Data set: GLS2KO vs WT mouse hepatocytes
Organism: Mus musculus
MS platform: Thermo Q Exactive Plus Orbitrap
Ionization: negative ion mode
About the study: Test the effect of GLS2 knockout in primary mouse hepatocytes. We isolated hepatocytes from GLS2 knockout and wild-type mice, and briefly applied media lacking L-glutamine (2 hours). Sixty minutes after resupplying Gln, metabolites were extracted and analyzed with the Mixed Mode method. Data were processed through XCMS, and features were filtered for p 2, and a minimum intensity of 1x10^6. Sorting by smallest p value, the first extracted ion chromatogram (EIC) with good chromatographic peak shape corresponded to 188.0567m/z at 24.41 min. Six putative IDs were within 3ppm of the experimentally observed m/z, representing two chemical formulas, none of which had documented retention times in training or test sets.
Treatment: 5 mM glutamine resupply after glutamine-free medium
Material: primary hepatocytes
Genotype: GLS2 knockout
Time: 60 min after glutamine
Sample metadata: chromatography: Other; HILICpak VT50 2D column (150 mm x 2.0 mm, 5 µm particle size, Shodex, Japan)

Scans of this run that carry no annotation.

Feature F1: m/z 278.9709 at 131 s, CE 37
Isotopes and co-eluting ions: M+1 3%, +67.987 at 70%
Ion m/z | abundance
:--- | :---
55.9479 | 45
72.9964 | 36
75.0087 | 999
87.9418 | 36
126.9051 | 449
142.9960 | 625
194.8929 | 76

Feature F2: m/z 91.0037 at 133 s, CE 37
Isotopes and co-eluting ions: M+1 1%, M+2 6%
Ion m/z | abundance
:--- | :---
50.0033 | 999
63.4907 | 435

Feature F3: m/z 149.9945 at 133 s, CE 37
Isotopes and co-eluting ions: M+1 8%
Ion m/z | abundance
:--- | :---
106.0046 | 999
109.0406 | 215
149.9928 | 372

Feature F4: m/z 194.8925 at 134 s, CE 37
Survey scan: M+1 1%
Ion m/z | abundance
:--- | :---
126.9051 | 999
194.8925 | 34

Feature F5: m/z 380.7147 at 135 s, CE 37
Ion m/z | abundance
:--- | :---
126.9051 | 999
380.7150 | 134

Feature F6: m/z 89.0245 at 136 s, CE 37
Ion m/z | abundance
:--- | :---
50.7344 | 80
54.8108 | 78
73.3117 | 73
77.4489 | 100
77.7358 | 72
89.0244 | 999

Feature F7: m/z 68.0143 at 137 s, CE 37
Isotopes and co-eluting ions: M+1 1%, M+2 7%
Ion m/z | abundance
:--- | :---
50.0034 | 829
65.9985 | 29
68.0142 | 999

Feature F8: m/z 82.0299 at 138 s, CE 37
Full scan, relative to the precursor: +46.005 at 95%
Ion m/z | abundance
:--- | :---
58.9125 | 118
65.9985 | 142
82.0297 | 999

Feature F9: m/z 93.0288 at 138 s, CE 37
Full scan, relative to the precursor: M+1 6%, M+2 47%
Ion m/z | abundance
:--- | :---
59.9025 | 50
65.0146 | 635
65.0177 | 86
66.0179 | 999
93.0290 | 199

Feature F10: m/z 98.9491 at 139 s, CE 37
Ion m/z | abundance
:--- | :---
82.9543 | 45
98.9492 | 999

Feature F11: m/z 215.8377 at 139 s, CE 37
Ion m/z | abundance
:--- | :---
71.0297 | 152
126.9051 | 603
215.8379 | 999

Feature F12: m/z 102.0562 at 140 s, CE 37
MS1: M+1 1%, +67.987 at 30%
Ion m/z | abundance
:--- | :---
72.9407 | 240
72.9442 | 296
82.7427 | 229
102.0563 | 999

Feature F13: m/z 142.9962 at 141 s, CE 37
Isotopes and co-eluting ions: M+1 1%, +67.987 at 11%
Ion m/z | abundance
:--- | :---
51.7916 | 37
61.2170 | 37
72.4631 | 54
75.0088 | 999
80.7169 | 37
87.7269 | 39
116.0257 | 153

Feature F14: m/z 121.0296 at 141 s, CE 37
Ion m/z | abundance
:--- | :---
68.9428 | 20
121.0296 | 999

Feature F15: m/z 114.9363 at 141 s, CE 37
Ion m/z | abundance
:--- | :---
50.6926 | 51
56.1663 | 55
73.0408 | 341
76.1143 | 55
78.5593 | 59
114.9364 | 999

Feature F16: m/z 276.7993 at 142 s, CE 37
Ion m/z | abundance
:--- | :---
126.9051 | 999
276.7996 | 987

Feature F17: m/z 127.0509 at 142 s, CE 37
Ion m/z | abundance
:--- | :---
126.9051 | 999
127.0486 | 6

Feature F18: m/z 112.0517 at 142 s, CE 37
Ion m/z | abundance
:--- | :---
67.1369 | 53
72.8040 | 78
87.2621 | 58
110.0362 | 88
112.0517 | 999

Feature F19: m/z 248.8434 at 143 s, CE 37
Ion m/z | abundance
:--- | :---
98.9489 | 150
112.9855 | 999
248.8440 | 24

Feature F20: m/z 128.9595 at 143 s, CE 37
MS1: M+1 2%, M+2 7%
Ion m/z | abundance
:--- | :---
62.0263 | 943
89.9790 | 911
105.1194 | 999

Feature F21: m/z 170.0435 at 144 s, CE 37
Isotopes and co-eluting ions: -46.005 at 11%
Ion m/z | abundance
:--- | :---
71.8781 | 35
102.0561 | 999
170.0475 | 56

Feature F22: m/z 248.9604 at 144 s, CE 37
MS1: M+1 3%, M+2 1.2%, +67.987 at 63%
Ion m/z | abundance
:--- | :---
98.9490 | 192
112.9856 | 999
126.9051 | 21

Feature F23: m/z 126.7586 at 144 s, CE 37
Ion m/z | abundance
:--- | :---
126.9050 | 999
127.0512 | 8

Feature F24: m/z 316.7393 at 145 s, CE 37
Ion m/z | abundance
:--- | :---
112.9857 | 999
126.9050 | 49
180.9731 | 44
316.7395 | 182

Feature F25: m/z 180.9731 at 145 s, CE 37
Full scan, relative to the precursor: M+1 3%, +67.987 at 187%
Ion m/z | abundance
:--- | :---
71.1681 | 52
112.9856 | 999

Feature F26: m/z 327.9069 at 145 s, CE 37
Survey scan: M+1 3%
Ion m/z | abundance
:--- | :---
71.4315 | 21
126.9051 | 999

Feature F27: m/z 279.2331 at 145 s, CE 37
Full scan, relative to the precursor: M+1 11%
Ion m/z | abundance
:--- | :---
64.0819 | 26
75.0089 | 315
142.9961 | 184
279.2336 | 999

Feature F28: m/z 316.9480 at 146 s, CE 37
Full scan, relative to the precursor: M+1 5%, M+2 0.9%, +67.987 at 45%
Ion m/z | abundance
:--- | :---
112.9857 | 999
126.9050 | 36
180.9731 | 44

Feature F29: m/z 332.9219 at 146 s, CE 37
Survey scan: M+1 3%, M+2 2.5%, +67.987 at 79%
Ion m/z | abundance
:--- | :---
51.8027 | 33
57.7377 | 30
59.1663 | 27
61.1742 | 33
71.5259 | 143
85.5372 | 39
96.8623 | 35
97.3832 | 35
112.9858 | 999
115.2285 | 35
167.8217 | 40
302.5985 | 37

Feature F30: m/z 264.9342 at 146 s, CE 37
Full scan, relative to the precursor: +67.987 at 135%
Ion m/z | abundance
:--- | :---
74.9121 | 63
98.9491 | 540
112.9859 | 999
126.9051 | 330
127.1669 | 63
133.0734 | 59

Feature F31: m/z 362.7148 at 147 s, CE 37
Ion m/z | abundance
:--- | :---
80.8966 | 57
126.9051 | 745
292.0075 | 65
362.7155 | 999

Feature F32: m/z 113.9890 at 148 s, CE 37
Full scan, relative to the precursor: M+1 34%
Ion m/z | abundance
:--- | :---
63.7881 | 98
70.7427 | 999
97.3821 | 125

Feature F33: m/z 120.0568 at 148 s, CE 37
Ion m/z | abundance
:--- | :---
53.1580 | 48
73.3162 | 62
103.2769 | 48
107.4900 | 49
120.0568 | 999

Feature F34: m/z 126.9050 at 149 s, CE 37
Ion m/z | abundance
:--- | :---
126.9052 | 999
127.0481 | 6

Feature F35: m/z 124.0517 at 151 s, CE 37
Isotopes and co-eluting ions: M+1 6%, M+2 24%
Ion m/z | abundance
:--- | :---
55.0896 | 765
68.2323 | 728
75.8651 | 769
87.6734 | 779
109.0044 | 999
109.9327 | 826
122.5159 | 825

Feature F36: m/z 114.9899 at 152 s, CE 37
Ion m/z | abundance
:--- | :---
62.0741 | 192
72.8865 | 264
73.0406 | 999

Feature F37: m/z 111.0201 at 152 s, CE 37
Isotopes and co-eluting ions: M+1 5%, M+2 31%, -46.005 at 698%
Ion m/z | abundance
:--- | :---
51.8097 | 396
64.1422 | 383
69.4763 | 453
88.9658 | 421
89.3177 | 438
97.9849 | 460
111.0201 | 999

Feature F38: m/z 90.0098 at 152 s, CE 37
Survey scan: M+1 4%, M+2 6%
Ion m/z | abundance
:--- | :---
63.8247 | 107
69.1462 | 122
70.7050 | 999
90.0099 | 926

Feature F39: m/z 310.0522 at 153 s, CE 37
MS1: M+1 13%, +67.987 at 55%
Ion m/z | abundance
:--- | :---
50.9469 | 102
71.8963 | 95
102.0559 | 999
112.9851 | 146
129.8470 | 98
147.1229 | 102
149.1490 | 93
170.0438 | 556
174.0768 | 837
196.0045 | 112
299.7281 | 119

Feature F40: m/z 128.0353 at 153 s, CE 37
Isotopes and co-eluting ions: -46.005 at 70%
Ion m/z | abundance
:--- | :---
50.3340 | 239
50.5250 | 204
69.4852 | 195
113.1441 | 203
128.0358 | 999
